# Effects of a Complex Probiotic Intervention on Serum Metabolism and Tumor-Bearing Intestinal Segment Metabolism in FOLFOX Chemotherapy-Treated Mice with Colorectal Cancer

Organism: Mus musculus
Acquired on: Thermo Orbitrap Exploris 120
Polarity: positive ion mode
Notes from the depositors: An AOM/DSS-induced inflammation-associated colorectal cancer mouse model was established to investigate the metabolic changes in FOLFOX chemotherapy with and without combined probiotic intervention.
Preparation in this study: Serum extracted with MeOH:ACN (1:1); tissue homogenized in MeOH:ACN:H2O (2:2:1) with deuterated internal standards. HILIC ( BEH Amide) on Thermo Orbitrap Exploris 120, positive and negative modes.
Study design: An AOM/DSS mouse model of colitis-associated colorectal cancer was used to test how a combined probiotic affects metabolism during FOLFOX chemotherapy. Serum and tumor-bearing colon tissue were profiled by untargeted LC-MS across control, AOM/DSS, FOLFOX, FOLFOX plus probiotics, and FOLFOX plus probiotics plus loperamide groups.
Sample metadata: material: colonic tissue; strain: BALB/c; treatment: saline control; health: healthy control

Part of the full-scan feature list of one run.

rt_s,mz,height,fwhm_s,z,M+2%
181,392.906,1.3e6,6,-,-
181,156.042,1.2e6,7,-,-
181,438.033,1.1e6,3,-,-
181,474.906,9.7e5,5,1,37
181,583.890,9.6e5,3,-,-
181,389.934,7.0e5,3,-,-
181,193.998,6.9e5,4,-,-
181,490.883,6.5e5,5,-,-
181,342.054,5.5e5,3,-,-
181,454.832,4.9e5,5,-,-
181,356.855,4.8e5,5,-,-
181,574.880,2.8e5,5,-,-
181,220.941,2.8e5,6,-,-
181,394.904,2.7e5,6,-,-
181,208.013,2.7e5,5,-,-
181,375.803,2.5e5,6,-,-
181,150.919,2.5e5,6,-,-
181,257.992,2.4e5,6,-,-
181,318.878,2.2e6,4,-,-
181,414.897,2.1e6,5,1,30
181,512.874,1.4e6,4,-,-
181,334.872,1.3e6,5,-,-
181,1018.733,1.2e6,3,-,-
181,883.679,1.2e6,3,1,55
181,804.672,1.0e6,4,1,-
181,122.924,9.9e5,5,-,-
181,715.748,9.8e5,3,-,-
181,416.855,8.4e5,3,-,-
181,166.951,8.2e5,5,-,-
181,294.879,7.6e5,5,-,-
181,318.918,6.9e5,5,-,-
181,708.828,6.3e5,3,-,-
181,320.876,6.3e5,3,-,-
181,237.892,6.0e5,5,-,-
181,722.727,6.0e5,3,-,-
181,836.184,5.5e5,3,2,-
181,433.845,5.5e5,3,-,-
181,1032.633,5.4e5,3,-,-
181,390.858,5.0e5,4,-,-
181,514.872,5.0e5,3,-,-
181,335.868,4.9e5,4,-,-
181,362.904,4.8e5,4,-,-
181,572.882,4.8e5,5,-,-
181,748.763,4.2e5,3,-,-
181,112.896,4.2e5,6,-,-
181,650.786,4.0e5,4,-,-
181,614.811,3.6e5,5,-,-
181,710.790,3.6e5,4,-,-
181,381.159,3.4e5,6,-,-
181,902.649,3.4e5,3,1,-
181,1102.581,3.4e5,3,-,-
181,670.859,3.3e5,3,-,-
181,473.784,3.0e5,5,-,-
181,79.990,2.7e5,6,-,-
181,83.224,2.7e5,3,-,-
181,1081.619,2.7e5,3,-,-
182,584.814,3.7e6,4,1,58
182,962.683,3.7e6,3,1,51
182,434.867,3.6e6,4,1,-
182,920.756,3.4e6,3,-,-
182,960.691,3.3e6,3,1,-
182,238.913,3.1e6,4,-,-
182,192.906,2.8e6,5,-,-
182,922.755,2.6e6,3,-,-
182,866.694,2.5e6,3,-,-
182,728.797,2.1e6,3,-,-
182,1060.659,1.9e6,3,-,-
182,826.779,1.7e6,3,-,-
182,716.746,1.6e6,3,1,-
182,814.722,1.5e6,3,-,-
182,388.860,1.5e6,4,-,-
182,815.717,1.5e6,3,1,-
182,1058.668,1.4e6,3,-,-
182,140.936,1.2e6,5,-,-
182,376.826,1.2e6,4,-,-
182,834.690,1.2e6,3,-,-
182,835.685,1.2e6,3,1,-
182,474.803,1.1e6,4,-,-
182,220.901,1.1e6,4,-,-
182,785.701,1.0e6,3,-,-
182,514.832,1.0e6,3,-,-
182,786.696,1.0e6,3,-,-
182,737.707,9.3e5,3,-,-
182,624.750,9.0e5,4,-,-
182,432.852,8.5e5,4,-,-
182,610.851,8.5e5,3,-,-
182,924.755,8.4e5,3,-,-
182,612.809,8.1e5,3,-,-
182,736.713,8.0e5,3,-,-
182,932.667,7.8e5,3,-,-
182,983.643,7.0e5,3,1,-
182,706.695,6.8e5,4,-,-
182,787.689,6.7e5,3,-,-
182,687.726,6.6e5,3,-,-
182,194.905,6.5e5,5,-,-
182,572.784,6.4e5,3,-,-
182,80.534,6.1e5,3,-,-
182,74.085,6.0e5,3,-,-
182,965.662,5.9e5,3,-,-
182,816.216,5.5e5,3,-,-
182,212.068,5.0e5,3,-,-
182,490.834,4.5e5,4,-,-
182,588.811,4.3e5,3,-,-
182,904.642,4.3e5,3,-,-
182,1004.608,4.1e5,3,-,-
182,516.832,3.9e5,3,-,-
182,534.826,3.8e5,3,-,-
182,588.859,3.7e5,5,-,-
182,334.919,3.5e5,5,-,-
182,308.850,3.2e5,3,-,-
182,236.899,3.0e5,5,-,-
182,334.865,3.0e5,5,-,-
182,77.928,2.6e5,5,-,-
182,70.088,2.5e5,3,-,-
183,668.738,1.9e6,5,1,56
183,768.703,1.8e6,5,1,-
183,136.947,1.4e6,5,-,-
183,767.717,1.2e6,4,-,-
183,608.718,1.1e6,5,-,-
183,806.652,1.1e6,4,-,-
183,136.948,1.0e6,5,-,-
183,526.772,9.2e5,5,-,-
183,378.842,9.0e5,3,-,-
183,728.761,8.2e5,5,1,-
183,136.931,6.4e5,5,-,-
183,380.839,5.9e5,3,-,-
183,610.720,5.2e5,5,-,-
183,688.719,5.0e5,3,-,-
183,968.624,4.2e5,5,-,-
183,817.703,4.2e5,3,-,-
183,730.742,3.8e5,5,-,-
183,552.809,3.1e5,5,-,-
183,756.680,3.1e5,3,-,-
183,138.931,2.6e5,5,-,-
183,94.925,2.5e5,5,-,-
183,472.785,3.2e6,6,-,-
183,630.782,2.8e6,5,1,50
183,428.796,2.7e6,6,-,-
183,274.852,1.9e6,6,-,-
183,632.762,1.6e6,6,-,-
183,532.805,1.6e6,5,-,-
183,374.809,1.5e6,7,-,-
183,474.784,1.4e6,5,-,-
183,570.760,1.0e6,6,1,39
183,182.888,9.2e5,4,-,-
183,510.741,8.7e5,5,-,-
183,770.681,8.4e5,5,-,-
183,139.914,8.2e5,18,-,-
183,280.865,7.7e5,3,-,-
183,534.805,6.8e5,5,-,-
183,276.850,5.3e5,7,-,-
183,376.807,5.2e5,6,-,-
183,282.862,4.8e5,3,-,-
183,512.740,4.2e5,5,-,-
183,184.885,3.6e5,3,-,-
183,574.743,3.0e5,3,-,-
183,536.785,2.9e5,5,-,-
184,412.764,3.0e6,4,-,-
184,86.909,2.6e6,5,-,-
184,180.871,2.3e6,7,-,-
184,414.762,1.3e6,5,-,-
184,474.764,1.3e6,5,-,-
184,634.740,9.1e5,2,-,-
184,534.784,6.9e5,6,-,-
184,222.823,6.4e5,3,-,-
184,476.763,6.1e5,5,-,-
184,672.696,5.7e5,2,-,-
184,572.739,5.3e5,5,-,-
184,536.763,5.2e5,4,-,-
184,224.821,3.5e5,3,-,-
184,334.814,3.4e5,6,-,-
184,98.926,2.3e5,8,-,-
185,636.719,7.2e5,3,-,-
185,305.093,6.9e5,3,-,-
185,674.675,5.7e5,5,-,-
185,574.718,4.5e5,3,-,-
185,138.919,4.4e5,9,-,-
185,512.719,2.8e5,3,-,-
185,179.982,2.6e5,3,-,-
185,140.877,2.4e5,4,-,-
185,874.589,2.4e5,3,-,-
185,416.761,2.3e5,3,-,-
185,232.842,3.4e6,6,-,-
185,370.754,2.5e6,5,-,-
185,638.699,1.7e6,5,1,54
185,414.743,1.6e6,5,-,-
185,476.744,1.6e6,5,-,-
185,376.788,1.2e6,6,-,-
185,372.752,1.1e6,5,-,-
185,276.831,1.0e6,5,-,-
185,576.699,1.0e6,5,1,53
185,234.840,9.2e5,5,-,-
185,676.653,8.5e5,5,1,62
185,416.742,7.8e5,5,-,-
185,478.742,7.6e5,5,-,-
185,452.700,5.9e5,5,-,-
185,378.786,5.4e5,6,-,-
185,260.171,5.1e5,4,-,-
185,738.654,4.6e5,5,-,-
185,237.003,3.8e5,3,-,-
185,876.569,3.8e5,4,1,79
185,516.698,3.5e5,5,-,-
185,278.829,3.4e5,5,-,-
185,338.831,3.1e5,7,-,-
185,614.653,3.0e5,5,-,-
185,454.698,2.9e5,5,-,-
185,438.788,2.9e5,5,-,-
185,642.697,2.6e5,5,-,-
185,161.092,2.5e5,3,-,-
185,373.133,2.3e5,3,-,-
186,121.105,3.0e6,5,1,-
186,162.112,2.1e6,3,-,-
186,76.075,2.0e6,3,-,-
186,514.699,7.7e5,5,-,-
186,318.783,4.4e5,6,-,-
186,538.743,4.1e5,5,-,-
186,776.612,4.0e5,5,1,89
186,174.123,3.8e5,4,-,-
186,838.612,3.6e5,3,-,-
186,350.896,2.8e5,8,-,-
186,740.653,2.6e5,5,-,-
186,840.612,2.4e5,5,-,-
186,196.952,2.4e5,12,-,-
187,286.105,2.5e6,3,1,-
187,129.113,5.2e5,12,-,-
187,415.738,3.8e5,9,-,-
187,127.050,2.8e5,11,-,-
188,114.031,3.9e6,3,1,7
188,218.138,2.6e6,4,1,-
188,333.793,3.9e5,10,-,-
188,277.827,2.6e5,11,-,-
189,167.244,2.6e6,3,-,-
189,122.082,1.2e6,3,-,-
189,83.120,1.2e6,4,-,-
189,158.188,3.6e5,3,-,-
189,161.198,3.3e5,3,-,-
189,354.780,2.8e5,10,-,-
189,477.739,2.4e5,10,-,-
189,130.086,6.4e5,5,-,-
189,170.254,5.9e5,3,-,-
190,146.081,1.1e6,5,-,-
190,177.087,9.1e5,3,-,-
190,252.998,2.9e5,3,-,-
190,369.987,2.6e5,7,-,-
190,260.124,2.3e5,5,-,-
191,217.118,2.9e6,3,1,-
191,196.097,1.2e6,3,-,-
191,298.813,7.9e5,11,-,-
191,170.117,6.1e5,8,-,-
191,120.097,3.7e5,10,-,-
191,120.107,3.6e5,9,-,-
191,288.927,2.3e5,3,-,-
191,131.118,7.4e5,7,-,-
191,186.112,4.8e5,4,-,-
191,285.119,3.8e5,3,-,-
191,305.954,3.7e5,4,-,-
191,267.998,3.4e5,4,-,-
191,230.042,3.3e5,4,-,-
191,282.014,3.1e5,3,-,-
191,344.147,2.8e5,3,-,-
192,283.062,3.4e6,3,1,9
192,130.097,3.4e6,13,1,-
192,184.090,2.3e6,3,1,5
192,201.117,1.3e6,3,1,-
192,70.065,1.2e6,9,-,-
192,112.087,1.1e6,8,-,-
192,212.091,1.0e6,3,-,-
192,228.080,6.7e5,3,-,-
192,332.031,6.4e5,8,-,-
192,244.058,4.7e5,3,-,-
192,199.119,4.4e5,3,-,-
192,276.065,4.3e5,8,-,-
192,216.868,4.1e5,11,-,-
192,168.077,4.1e5,6,-,-
192,162.899,3.7e5,13,-,-
192,302.218,2.8e5,4,-,-
192,277.049,2.8e5,8,-,-
192,200.176,2.7e5,10,-,-
192,300.811,2.4e5,11,-,-
192,237.159,2.3e5,6,-,-
193,198.076,2.8e6,3,-,-
193,148.097,2.7e6,8,1,-
193,317.193,2.2e6,7,1,-
193,83.060,2.1e6,9,-,-
193,188.175,2.0e6,9,1,-
193,165.051,1.7e6,13,-,-
193,207.097,1.5e6,3,-,-
193,249.152,1.3e6,3,-,-
193,75.055,7.2e5,12,-,-
193,97.076,7.0e5,8,-,-
193,120.011,6.9e5,4,-,-
193,329.182,4.8e5,3,-,-
193,274.274,4.5e5,8,-,-
193,283.009,4.3e5,2,-,-
193,84.081,4.1e5,8,-,-
193,195.881,4.1e5,12,-,-
193,225.207,4.0e5,9,-,-
193,144.102,3.8e5,3,-,-
193,184.060,3.6e5,3,-,-
193,174.149,3.5e5,3,-,-
193,127.097,3.1e5,8,-,-
193,157.097,2.8e5,5,-,-
193,259.038,2.7e5,8,-,-
193,297.144,2.4e5,3,-,-
193,99.091,2.3e5,9,-,-
193,146.165,3.2e6,9,1,-
193,104.070,2.9e6,3,-,-
193,173.103,1.9e6,7,1,17
193,132.102,1.7e6,6,1,-
193,230.186,1.5e6,5,1,-
193,241.154,1.2e6,9,1,-
193,160.108,1.1e6,3,1,-
193,140.002,9.2e5,13,-,-
193,188.103,6.7e5,3,-,-
193,109.076,5.8e5,5,-,-
193,205.118,4.4e5,8,-,-
193,234.133,4.2e5,3,-,-
193,127.123,4.2e5,9,-,-
193,117.102,2.9e5,9,-,-
193,172.071,2.8e5,3,-,-
193,168.065,2.6e5,3,-,-
193,177.125,2.5e5,3,-,-
194,160.901,2.4e6,13,-,-
194,147.076,2.1e6,4,1,-
194,271.912,1.4e6,3,-,-
194,216.123,8.6e5,3,-,-
194,171.149,7.9e5,14,1,-
194,181.028,7.7e5,13,-,-
194,145.108,4.7e5,9,-,-
194,140.118,2.6e5,8,-,-
194,222.988,2.5e5,3,-,-
195,118.086,2.2e6,8,-,-
195,74.096,1.2e6,9,-,-
195,144.982,9.1e5,7,-,-
195,156.149,4.9e5,9,-,-
195,146.980,4.2e5,8,-,-
195,255.938,4.2e5,3,-,-
195,88.112,3.7e5,11,-,-
195,120.097,3.7e5,3,-,-
195,320.163,3.6e5,3,-,-
195,136.062,3.5e5,7,-,-
195,152.070,3.5e5,8,-,-
195,74.071,3.5e5,8,-,-
195,124.024,3.1e5,12,-,-
195,106.086,2.7e5,8,-,-
195,134.081,1.4e6,3,-,-
195,72.081,1.2e6,8,-,-
195,206.102,1.0e6,6,1,-
195,89.107,1.0e6,8,-,-
195,129.066,7.7e5,3,-,-
195,215.139,6.3e5,7,-,-
195,292.175,4.6e5,3,-,-
195,88.076,3.2e5,5,-,-
195,310.176,3.2e5,5,-,-
195,229.154,2.8e5,10,-,-
195,182.081,2.5e5,9,-,-
196,288.203,3.5e6,3,1,-
196,103.050,3.5e6,3,-,-
196,258.145,3.4e6,3,-,-
196,276.166,1.8e6,3,1,-
196,314.171,1.3e6,3,1,-
196,128.070,1.3e6,4,-,-
196,213.123,1.1e6,4,-,-
196,357.224,5.9e5,4,-,-
196,182.092,5.8e5,3,-,-
196,178.107,5.8e5,4,-,-
196,86.096,5.1e5,7,-,-
196,255.145,4.2e5,8,-,-
196,228.086,3.6e5,3,-,-
196,312.191,3.0e5,3,-,-
196,326.207,2.6e5,3,-,-
196,317.135,2.5e5,3,-,-
197,153.991,3.4e6,2,-,-
197,322.187,3.3e6,3,-,-
197,232.165,1.8e6,3,-,-
197,200.103,1.1e6,2,-,-
197,258.110,8.6e5,3,-,-
197,86.060,7.8e5,2,-,-
197,78.956,7.4e5,7,-,-
197,156.077,6.9e5,3,-,-
197,177.087,5.4e5,2,-,-
197,203.150,4.8e5,6,-,-
197,231.145,4.7e5,2,-,-
197,147.113,4.6e5,3,-,-
197,158.092,2.7e5,3,-,-
197,360.751,2.6e5,3,-,-
198,247.057,2.5e6,3,-,-
198,144.927,1.9e6,3,-,-
198,188.128,1.3e6,3,-,-
198,227.114,1.0e6,2,-,-
198,203.139,7.9e5,3,-,-
198,116.082,5.9e5,11,-,-
198,122.071,5.1e5,2,-,-
198,144.048,4.7e5,4,-,-
198,157.083,2.5e5,3,-,-
198,256.014,3.3e6,3,-,-
198,279.975,3.2e6,3,-,-
198,345.947,3.1e6,3,-,-
198,361.978,2.6e6,2,-,-
198,174.011,1.4e6,3,-,-
